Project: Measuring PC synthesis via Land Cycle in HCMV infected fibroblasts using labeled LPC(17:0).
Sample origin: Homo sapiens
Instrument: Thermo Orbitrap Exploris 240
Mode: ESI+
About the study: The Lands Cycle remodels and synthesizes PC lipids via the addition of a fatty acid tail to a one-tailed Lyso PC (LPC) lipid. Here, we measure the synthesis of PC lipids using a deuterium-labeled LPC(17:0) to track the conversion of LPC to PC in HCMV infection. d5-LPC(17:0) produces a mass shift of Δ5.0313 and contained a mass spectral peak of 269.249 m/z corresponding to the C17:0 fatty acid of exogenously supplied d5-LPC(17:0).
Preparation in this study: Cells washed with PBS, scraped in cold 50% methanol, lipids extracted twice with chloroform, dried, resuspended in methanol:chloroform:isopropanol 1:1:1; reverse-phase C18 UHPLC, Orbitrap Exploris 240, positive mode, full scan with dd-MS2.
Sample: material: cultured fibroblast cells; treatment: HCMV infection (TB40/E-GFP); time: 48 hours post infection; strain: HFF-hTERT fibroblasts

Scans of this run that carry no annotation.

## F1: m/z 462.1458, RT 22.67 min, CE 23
402.019 100
417.213 97
211.761 95
50.945 93
58.915 92

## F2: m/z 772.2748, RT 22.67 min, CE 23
184.074 100
656.861 43
369.121 42
680.953 38
254.868 37
377.795 32

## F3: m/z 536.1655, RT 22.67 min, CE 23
299.062 100
415.036 51
503.105 29
281.052 25
355.683 25
100.037 24
292.715 24
58.907 24
274.847 24
417.124 21
114.144 21

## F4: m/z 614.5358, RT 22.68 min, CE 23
313.370 100
585.900 88
356.071 82
87.009 81
68.065 80
211.188 80
311.791 79
271.903 79
71.882 78
591.930 74
160.860 68

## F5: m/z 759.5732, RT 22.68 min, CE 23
299.062 100
430.089 65
300.062 59
429.088 57
281.051 54
504.108 53
355.070 47
184.073 42
282.052 33
359.028 32
416.038 31
503.109 31
415.037 29
505.107 25
239.095 23
149.045 23
356.071 22
431.087 21
301.061 20
221.085 19
360.028 19
341.019 16
240.096 11
417.035 10
283.049 9
735.706 7
127.843 7
115.891 7

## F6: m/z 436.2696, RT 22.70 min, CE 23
164.920 100
166.870 99
111.886 83
170.903 78
124.133 76
270.045 74

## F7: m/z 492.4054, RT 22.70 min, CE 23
189.211 100
91.920 87
413.751 86
147.036 85
377.436 82
89.060 81
336.967 80
80.934 67

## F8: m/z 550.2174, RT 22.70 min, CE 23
362.274 100
303.347 95
100.955 91
184.997 90
230.902 89
210.174 88

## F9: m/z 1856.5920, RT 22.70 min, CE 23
358.013 100
274.645 88
1392.528 85
250.119 85
740.893 82
251.242 81
427.083 74
190.215 70
608.226 69

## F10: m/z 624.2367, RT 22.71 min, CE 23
295.104 100
88.978 85
369.122 76
173.832 68
197.030 67
507.479 66
102.916 65
103.095 64
317.978 61

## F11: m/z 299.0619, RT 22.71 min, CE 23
299.063 100
225.127 67
102.065 63

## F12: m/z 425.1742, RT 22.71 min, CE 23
425.175 100
413.461 27
78.041 25
279.906 24
176.045 24
62.942 23
288.010 23
80.109 21
